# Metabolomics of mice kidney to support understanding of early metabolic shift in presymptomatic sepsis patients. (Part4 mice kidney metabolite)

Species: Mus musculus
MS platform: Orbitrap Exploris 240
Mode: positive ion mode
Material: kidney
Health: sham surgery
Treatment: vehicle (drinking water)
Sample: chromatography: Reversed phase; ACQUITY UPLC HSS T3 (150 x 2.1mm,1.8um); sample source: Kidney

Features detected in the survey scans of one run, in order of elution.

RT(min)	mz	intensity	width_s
6.54	673.357	5.1e5	3
6.54	414.188	3.6e5	3
6.54	486.256	3.6e5	2
6.54	508.238	3.5e5	3
6.54	571.963	3.4e5	3
6.54	386.719	3.3e5	3
6.54	682.130	3.2e5	3
6.54	803.404	2.4e5	3
6.54	660.602	2.3e5	3
6.55	787.913	6.7e5	3
6.55	256.166	6.0e5	2
6.55	257.150	5.8e5	2
6.55	681.673	5.7e5	3
6.55	682.380	5.1e5	3
6.55	534.296	4.8e5	3
6.55	491.251	4.2e5	3
6.55	637.829	3.6e5	3
6.55	909.505	2.6e5	3
6.55	659.033	2.3e5	3
6.55	909.838	1.8e5	3
6.55	513.560	1.5e5	3
6.55	684.076	1.5e5	3
6.56	554.539	1.7e6	3
6.56	522.290	1.4e6	3
6.56	554.790	1.2e6	3
6.56	554.289	1.0e6	3
6.56	586.979	8.9e5	3
6.56	503.325	8.7e5	3
6.56	782.931	6.8e5	3
6.56	252.166	6.6e5	3
6.56	555.040	4.8e5	3
6.56	285.124	4.4e5	3
6.56	372.202	3.5e5	3
6.56	478.272	3.0e5	3
6.56	746.043	2.1e5	3
6.56	345.213	2.1e5	5
6.57	554.987	1.5e6	3
6.57	488.308	5.0e5	3
6.57	786.833	4.0e5	3
6.59	282.142	1.2e6	3
6.59	582.057	1.1e6	3
6.59	260.161	1.1e6	3
6.59	581.806	9.8e5	3
6.59	332.218	9.3e5	3
6.59	568.646	8.3e5	3
6.59	667.340	7.6e5	3
6.59	273.121	4.6e5	3
6.59	743.388	4.0e5	3
6.59	72.081	3.8e5	6
6.59	582.558	3.7e5	3
6.59	780.746	2.9e5	3
6.59	578.359	2.9e5	3
6.59	616.673	2.2e5	3
6.59	201.123	2.2e5	4
6.59	714.052	1.7e5	3
6.59	874.831	1.6e5	3
6.59	683.729	1.5e5	3
6.60	558.832	9.7e5	3
6.60	329.150	8.9e5	3
6.60	295.165	5.1e5	3
6.60	399.261	3.9e5	3
6.60	780.077	3.2e5	3
6.60	130.086	3.1e5	3
6.60	713.719	2.7e5	3
6.60	372.223	2.4e5	3
6.61	489.365	1.4e6	3
6.61	368.216	1.4e6	3
6.61	331.989	1.3e6	3
6.61	415.219	1.2e6	3
6.61	489.275	9.5e5	3
6.61	458.309	8.2e5	3
6.61	437.201	5.2e5	3
6.61	490.287	4.8e5	3
6.61	302.208	4.1e5	3
6.61	777.029	3.8e5	3
6.61	699.418	3.7e5	3
6.61	745.373	3.4e5	3
6.61	553.839	3.1e5	3
6.61	324.190	2.9e5	3
6.61	187.108	2.3e5	3
6.61	846.970	2.2e5	3
6.61	213.160	2.1e5	10
6.61	171.113	2.1e5	4
6.61	314.218	1.5e5	6
6.62	549.783	1.5e6	3
6.62	637.679	1.2e6	3
6.62	413.756	1.0e6	3
6.62	256.166	9.3e5	3
6.62	296.158	9.3e5	3
6.62	637.579	8.4e5	3
6.62	257.150	8.2e5	3
6.62	336.192	6.8e5	3
6.62	638.013	6.6e5	3
6.62	704.857	6.4e5	3
6.62	497.480	5.7e5	3
6.62	690.602	5.1e5	3
6.62	712.869	5.1e5	3
6.62	288.192	4.8e5	3
6.62	680.412	4.6e5	3
6.62	939.135	4.4e5	3
